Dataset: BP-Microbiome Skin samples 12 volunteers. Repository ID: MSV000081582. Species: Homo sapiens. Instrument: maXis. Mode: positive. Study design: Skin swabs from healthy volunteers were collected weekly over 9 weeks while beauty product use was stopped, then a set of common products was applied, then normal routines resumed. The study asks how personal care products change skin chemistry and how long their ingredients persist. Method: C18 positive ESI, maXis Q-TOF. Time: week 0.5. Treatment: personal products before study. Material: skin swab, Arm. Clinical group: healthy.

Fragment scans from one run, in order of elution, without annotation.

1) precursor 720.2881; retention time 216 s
Product m/z	Rel. Int.
181.0472	100
343.1016	46
133.0866	28
250.1030	27
199.0621	27
325.0932	22
460.1490	22
673.2549	21
351.2031	21
163.0804	20
285.1152	20
332.1085	20
611.2393	20
221.1190	19
239.0575	18
265.1622	18
332.1741	18
375.1352	18

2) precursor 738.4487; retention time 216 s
Product m/z	Rel. Int.
729.9429	100
167.0725	69
730.4373	65
345.1826	54
435.2294	54
418.8675	50
201.0823	48
381.0765	47
391.2135	47
143.0631	46
178.1159	46
217.0555	46
721.4118	45
577.7015	44
181.0516	43
642.9529	42
686.8934	42
282.1356	41

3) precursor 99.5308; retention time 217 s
Product m/z	Rel. Int.
99.5317	100
97.0295	46

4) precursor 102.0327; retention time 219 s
Product m/z	Rel. Int.
90.5222	100
99.5349	83

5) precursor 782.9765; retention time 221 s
Product m/z	Rel. Int.
109.0643	100
318.9774	99
133.0831	94
177.1062	91
179.0694	87
113.0615	84
346.1431	84
344.1082	81
503.1734	81
715.8951	81
552.9160	80
521.2593	76
185.0778	73
368.1254	71
779.2079	70
723.0029	69
366.0915	64
381.2040	64

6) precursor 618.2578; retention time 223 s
Product m/z	Rel. Int.
618.2539	100
507.9878	52
339.1371	49
137.0267	44
280.0689	41
325.0706	39
319.1977	37
601.8777	37
465.0829	33
414.1447	33
615.2165	33
242.0419	32
335.1038	31
335.1802	31
425.1849	31
552.1453	31
228.9075	30
554.2727	30

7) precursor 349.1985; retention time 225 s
Product m/z	Rel. Int.
347.2132	100
347.1836	96
230.1123	93
331.1730	88
277.1354	85
285.1454	81
295.1581	79
275.1867	78
249.0822	75
154.0939	69
287.0789	69
211.1348	67
189.1096	66
213.1137	66
315.1476	66
206.0829	64
269.1848	64
307.2572	64

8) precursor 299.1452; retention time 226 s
Product m/z	Rel. Int.
299.1425	100
145.1032	52
283.1380	47
119.0815	43
221.1631	42
181.0675	41
283.2551	40
107.0537	38
227.1005	37
289.0965	37
102.0877	36
237.1524	33
197.0629	29
173.1288	27
199.1390	27
238.1484	27
281.1745	23
284.1826	19

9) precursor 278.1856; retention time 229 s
Product m/z	Rel. Int.
149.0205	100
127.1110	65
216.1861	51
215.1468	44
261.1822	44
233.1223	42
171.9927	41
243.1564	40
155.0848	26
233.8088	17

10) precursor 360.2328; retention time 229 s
Product m/z	Rel. Int.
163.0715	100
95.0835	51
78.0138	49
175.1433	40
215.0983	40
187.0872	40
245.1568	40
143.1057	37
177.1564	36
209.1216	36
168.0424	36
220.0852	36
119.0814	33
164.0819	33
240.0818	32
165.1251	31
334.8851	31
336.8488	30

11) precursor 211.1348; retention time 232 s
Product m/z	Rel. Int.
195.1238	100
99.0398	42
138.9136	39
175.1016	36
172.1052	33
196.1266	31
81.0651	30
169.0519	29
182.9855	29
175.0832	25
176.0315	23
123.0825	17
107.0682	15
149.8958	12
184.9268	11
193.1562	9
167.9964	4

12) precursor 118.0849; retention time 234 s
Product m/z	Rel. Int.
118.0872	100
108.0145	34

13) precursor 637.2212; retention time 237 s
Product m/z	Rel. Int.
637.2211	100
121.0988	62
253.1078	49
193.0481	47
490.3467	45
351.1841	42
409.9438	40
582.3066	36
634.3864	36
448.9721	36
456.9218	35
167.0698	34
271.0993	34
337.0972	34
522.1949	33
489.2204	31
595.4133	31
635.3732	31

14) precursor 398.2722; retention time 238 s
Product m/z	Rel. Int.
398.2750	100
103.0736	96
370.2340	44
355.1179	43
301.1098	42
139.0798	40
353.0679	40
295.1374	38
103.0399	37
230.9845	37
265.1975	37
94.0667	36
361.1333	36
337.1592	35
204.0984	34
163.1133	33
191.1305	33
330.9173	32

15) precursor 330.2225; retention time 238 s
Product m/z	Rel. Int.
149.0609	100
209.1125	87
295.1907	87
105.0311	80
207.1371	67
296.2073	50
177.1354	49
313.2058	46
115.0401	46
224.1413	45
311.1862	42
284.1825	41
172.0449	40
150.0611	39
313.1671	39
298.1607	38
156.0221	36
314.1494	35

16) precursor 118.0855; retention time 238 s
Product m/z	Rel. Int.
118.0849	100
98.9565	15

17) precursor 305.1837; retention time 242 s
Product m/z	Rel. Int.
245.1502	100
246.1557	30
111.1192	26
148.9940	23
247.1752	22
273.1623	21
99.0456	20
251.1446	19
305.1876	17
177.1197	16
233.1833	15
125.0597	15
199.1636	14
251.1982	13
269.1718	13
245.9048	8
245.2537	8
113.0595	5

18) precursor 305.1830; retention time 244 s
Product m/z	Rel. Int.
245.1510	100
113.0594	65
111.1152	60
163.1184	32
245.1935	28
247.1501	27
238.0748	26
223.0979	26
257.8965	26
99.0792	25
200.1743	24
237.9215	22
246.1600	21
260.9223	19
199.1614	18
115.8540	17
218.9191	10
264.9355	8

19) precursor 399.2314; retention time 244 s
Product m/z	Rel. Int.
399.2335	100
367.2147	28
149.0643	27
230.8305	26
169.1447	25
177.1302	23
123.1220	23
296.1903	22
289.1945	22
343.2608	21
151.0734	21
368.1104	21
179.1094	20
347.1760	20
397.1849	20
200.0911	19
127.1088	18
361.8629	18

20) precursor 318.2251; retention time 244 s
Product m/z	Rel. Int.
283.1941	100
265.2062	52
257.8615	47
95.0817	46
286.1364	46
175.1040	40
300.1930	36
229.1543	35
243.1379	35
149.1299	35
181.0221	33
173.1340	31
107.0825	29
192.1488	28
223.1632	28
284.1954	27
159.0763	25
219.1750	23

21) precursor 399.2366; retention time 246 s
Product m/z	Rel. Int.
399.2419	100
247.8911	67
225.1989	66
207.0969	59
257.1402	52
161.0984	47
261.0312	46
279.1910	45
298.1125	44
100.0451	40
284.1891	39
316.2316	36
363.2214	36
165.0970	33
262.2370	33
372.2754	33
330.9243	32
383.2132	31

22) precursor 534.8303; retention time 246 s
Product m/z	Rel. Int.
241.1425	100
133.0847	84
499.2967	69
213.7843	65
89.0577	56
281.0476	55
391.7438	55
87.0457	53
485.2883	53
166.0947	51
439.2359	51
125.0573	50
324.1784	50
419.7624	50
251.0435	49
261.1404	48
497.3751	48
155.0724	47

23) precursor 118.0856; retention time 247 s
Product m/z	Rel. Int.
118.0862	100
118.2737	5
118.5311	5

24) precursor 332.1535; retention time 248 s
Product m/z	Rel. Int.
149.0590	100
251.1761	48
137.0570	44
216.0812	44
118.9970	39
217.1608	38
237.1556	35
297.2349	35
135.0674	31
259.0888	28
287.1260	27
317.0598	27
150.0685	26
291.1859	26
315.2076	25
198.0297	22
262.0443	22
253.1808	16

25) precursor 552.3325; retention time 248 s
Product m/z	Rel. Int.
133.0869	100
483.3116	71
547.0888	66
155.1023	62
89.0623	59
549.3510	53
139.0799	51
157.0918	51
201.1155	51
317.6937	49
377.1631	48
546.3218	48
210.0774	48
294.1105	47
276.1570	45
550.2879	44
184.0787	44
481.2379	44

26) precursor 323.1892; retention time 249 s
Product m/z	Rel. Int.
215.1344	100
105.0658	56
147.9669	55
270.1609	50
228.1833	43
215.1587	42
277.1788	40
231.1539	36
321.1614	34
161.1012	34
174.1584	29
307.1492	27
105.0801	17
194.9005	14

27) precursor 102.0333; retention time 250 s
Product m/z	Rel. Int.
88.0260	100
90.5286	87
100.3437	26

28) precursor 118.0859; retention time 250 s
Product m/z	Rel. Int.
118.0847	100
100.7504	14

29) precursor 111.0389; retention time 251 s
Product m/z	Rel. Int.
99.0139	100
97.0306	62
96.0124	50
108.9564	9

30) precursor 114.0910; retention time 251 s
Product m/z	Rel. Int.
114.0896	100
83.0385	38
103.0137	31
96.0806	22

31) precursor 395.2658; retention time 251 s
Product m/z	Rel. Int.
118.0862	100
375.2117	36
303.1588	33
359.2265	31
165.9077	30
278.1922	30
205.1192	30
393.2130	29
106.9015	28
334.8853	28
293.0952	26
207.1399	25
165.0996	24
233.8818	24
293.1734	23
375.2463	23
178.0732	22
257.1562	21

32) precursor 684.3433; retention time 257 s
Product m/z	Rel. Int.
217.1091	100
433.2020	81
649.3136	80
354.2157	68
353.2263	61
168.0992	54
243.9725	51
677.3759	51
121.9754	49
346.3319	49
339.0528	48
155.0998	47
163.1133	46
307.1839	45
383.2174	44
427.2534	44
261.1214	43
323.1665	43

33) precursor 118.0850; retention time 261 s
Product m/z	Rel. Int.
118.0857	100
92.7200	21
104.0413	17

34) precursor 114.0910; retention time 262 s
Product m/z	Rel. Int.
114.0912	100
102.0536	17

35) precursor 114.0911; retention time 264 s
Product m/z	Rel. Int.
114.0903	100
113.9597	24

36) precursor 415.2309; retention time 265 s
Product m/z	Rel. Int.
415.2271	100
323.1490	49
369.0992	45
169.1216	40
125.0982	36
205.1166	34
167.0995	32
225.1218	32
228.1384	32
303.0035	32
181.0436	31
379.2509	31
239.1375	29
381.2550	29
215.0830	28
346.2176	28
189.1160	27
371.1109	27

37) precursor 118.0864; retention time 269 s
Product m/z	Rel. Int.
118.0860	100
102.0516	17

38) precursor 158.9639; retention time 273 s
Product m/z	Rel. Int.
143.1035	100
97.9703	77
141.9572	73
117.9519	61

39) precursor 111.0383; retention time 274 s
Product m/z	Rel. Int.
88.0223	100
97.0340	67
99.0077	60
87.0032	59
105.0149	53

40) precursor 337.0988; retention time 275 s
Product m/z	Rel. Int.
337.0964	100
175.1542	42
80.9487	39
335.1732	38
318.1936	37
296.9026	36
225.1128	35
326.1721	34
207.1459	33
255.9371	33
168.8580	32
308.1186	32
229.0973	31
233.1561	31
129.0934	31
164.9313	28
134.9959	27
269.1034	26

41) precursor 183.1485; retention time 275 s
Product m/z	Rel. Int.
159.9635	100
105.0292	30
143.9920	10

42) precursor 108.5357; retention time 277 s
Product m/z	Rel. Int.
98.5103	100
87.0069	25
106.9283	19
90.5261	18

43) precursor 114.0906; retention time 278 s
Product m/z	Rel. Int.
114.0920	100
108.9544	25

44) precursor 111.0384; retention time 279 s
Product m/z	Rel. Int.
97.0286	100
99.0120	86
79.0162	74
88.0204	68
100.0294	64
87.0069	32

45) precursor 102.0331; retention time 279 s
Product m/z	Rel. Int.
88.0237	100
97.0294	92
79.0162	88
98.0294	62

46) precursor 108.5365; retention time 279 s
Product m/z	Rel. Int.
105.0108	100
90.9483	98
87.0069	67

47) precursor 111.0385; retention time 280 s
Product m/z	Rel. Int.
106.0277	100
99.0120	99
87.0053	94
99.0436	29

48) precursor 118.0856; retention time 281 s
Product m/z	Rel. Int.
118.0833	100
118.1028	14

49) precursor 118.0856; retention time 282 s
Product m/z	Rel. Int.
118.0869	100
117.9626	21

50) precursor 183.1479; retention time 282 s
Product m/z	Rel. Int.
156.1391	100
155.1197	43
141.9651	42
162.0036	38
119.0555	38
177.9792	30
165.1202	29
183.1483	28
159.9652	24
97.0614	22
170.8658	9
164.9976	7
131.1501	4

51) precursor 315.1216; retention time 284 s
Product m/z	Rel. Int.
149.0584	100
163.1185	77
89.0586	72
289.2117	50
153.0592	49
233.1834	47
284.8367	36
295.2163	34
296.1290	33
216.1017	30
252.1539	29
313.1675	29
299.1505	17

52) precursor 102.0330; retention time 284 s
Product m/z	Rel. Int.
97.0261	100
88.0215	75
79.0144	63
84.9590	39

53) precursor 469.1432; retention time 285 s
Product m/z	Rel. Int.
232.0434	100
353.2364	87
454.2405	87
336.8457	86
223.1634	84
435.2711	75
426.6622	68
140.0663	67
255.0854	65
204.0957	63
368.9044	62
449.1789	61
284.1057	59
336.9807	58
367.1996	58
165.0845	57
263.1267	55
321.1614	55

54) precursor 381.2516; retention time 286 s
Product m/z	Rel. Int.
381.2484	100
142.0377	40
221.1248	37
101.0919	33
205.0937	31
293.1260	30
241.2262	27
262.1053	26
273.1622	26
321.9242	25
109.0997	24
245.1447	24
363.2181	23
278.1924	23
323.2381	23
345.2526	23
379.2455	21
348.1287	20

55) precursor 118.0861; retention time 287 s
Product m/z	Rel. Int.
118.0845	100
108.8819	12
83.0061	4

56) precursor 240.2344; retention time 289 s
Product m/z	Rel. Int.
240.2307	100
153.1357	62
186.0750	48
183.1578	45
175.0703	44
204.1387	36
188.1580	22

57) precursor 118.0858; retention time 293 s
Product m/z	Rel. Int.
118.0839	100
117.9692	16

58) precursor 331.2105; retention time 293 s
Product m/z	Rel. Int.
149.0601	100
150.0581	67
279.1932	66
189.1151	37
301.0998	37
193.1533	34
313.1927	34
125.0928	32
270.0565	32
83.0839	31
187.1446	31
297.1733	31
153.0863	30
257.0865	30
248.8941	30
262.9204	29
173.0792	27
315.1901	27

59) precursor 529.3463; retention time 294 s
Product m/z	Rel. Int.
323.1883	100
133.1108	82
319.2300	82
273.0047	75
257.1822	73
527.3461	70
433.1956	67
477.3343	66
483.8714	65
300.8825	64
170.1002	61
133.0856	59
492.2729	59
460.8743	57
529.3445	54
333.8897	53
363.2259	53
409.0352	53

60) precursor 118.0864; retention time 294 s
Product m/z	Rel. Int.
118.0859	100
107.5130	9

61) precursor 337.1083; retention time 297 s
Product m/z	Rel. Int.
119.0880	100
276.0908	98
327.1742	98
335.1745	97
182.1283	85
205.1278	85
167.1006	77
126.0933	75
204.0160	65
217.0611	63
335.2310	58
254.7138	54
195.0670	51
247.1343	45
317.1197	43

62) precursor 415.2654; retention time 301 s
Product m/z	Rel. Int.
415.2627	100
355.2285	49
176.9369	33
173.0790	30
173.0581	30
285.0678	29
77.9260	29
277.0858	28
176.1525	28
241.1889	27
365.1450	27
99.0475	25
228.1411	25
413.2145	24
413.2411	23
335.2346	23
278.8922	22
213.0815	22

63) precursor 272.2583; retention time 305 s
Product m/z	Rel. Int.
82.9445	100
212.9369	94
254.0326	93
254.2454	88
227.1217	79
95.0857	76
226.2538	76
225.1846	75
254.1784	75
247.9981	72
197.1469	67
235.1731	61
228.1355	54
247.1067	54
249.0668	51
255.1968	51
250.0057	33
255.2476	25

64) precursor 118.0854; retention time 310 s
Product m/z	Rel. Int.
118.0868	100
82.8123	25

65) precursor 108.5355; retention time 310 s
Product m/z	Rel. Int.
87.0032	100
75.1057	85
95.0391	34

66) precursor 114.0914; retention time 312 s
Product m/z	Rel. Int.
114.0916	100
114.3653	7
114.2760	6

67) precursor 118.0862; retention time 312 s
Product m/z	Rel. Int.
118.0838	100
101.6403	23
91.7482	20
97.9761	18

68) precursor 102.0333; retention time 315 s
Product m/z	Rel. Int.
88.0235	100
79.0162	46
97.0228	36

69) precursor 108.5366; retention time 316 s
Product m/z	Rel. Int.
98.5107	100
87.0051	51
89.5076	50
96.0067	41
90.9445	36
90.7001	24
98.7353	21
99.5389	19

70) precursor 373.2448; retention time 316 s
Product m/z	Rel. Int.
313.2144	100
314.2112	43
105.0679	26
208.9609	26
220.9446	26
373.2448	25
177.0853	24
158.9586	24
314.9501	23
243.1257	22
247.2065	22
314.2625	21
135.1137	21
263.2460	21
371.2563	21
241.1768	19
306.0180	16
316.2214	16

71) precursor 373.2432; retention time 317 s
Product m/z	Rel. Int.
313.2128	100
373.2481	31
189.9507	27
326.2079	25
332.2279	24
201.1696	23
268.2560	23
113.0975	22
165.0078	22
328.9026	22
314.2147	20
90.9938	20
151.1150	19
295.2230	18
255.1616	18
323.2238	17
268.2788	16
284.9574	16

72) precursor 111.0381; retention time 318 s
Product m/z	Rel. Int.
88.0260	100
99.0115	56
97.9861	50
100.0731	50
97.0281	46
86.9995	43
91.0242	40
100.9481	12
90.0859	11

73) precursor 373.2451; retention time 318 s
Product m/z	Rel. Int.
313.2127	100
314.2157	31
313.2589	29
215.0713	25
119.0859	24
184.9780	21
203.1398	19
290.9011	18
90.9502	18
327.8329	17
288.0059	16
241.1769	16
295.1923	16
312.2570	15
312.8826	15
253.2061	15
253.2283	13
147.1146	12

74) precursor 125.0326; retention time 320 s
Product m/z	Rel. Int.
113.0342	100
107.9525	69
103.0300	68
125.0287	51
98.8994	44
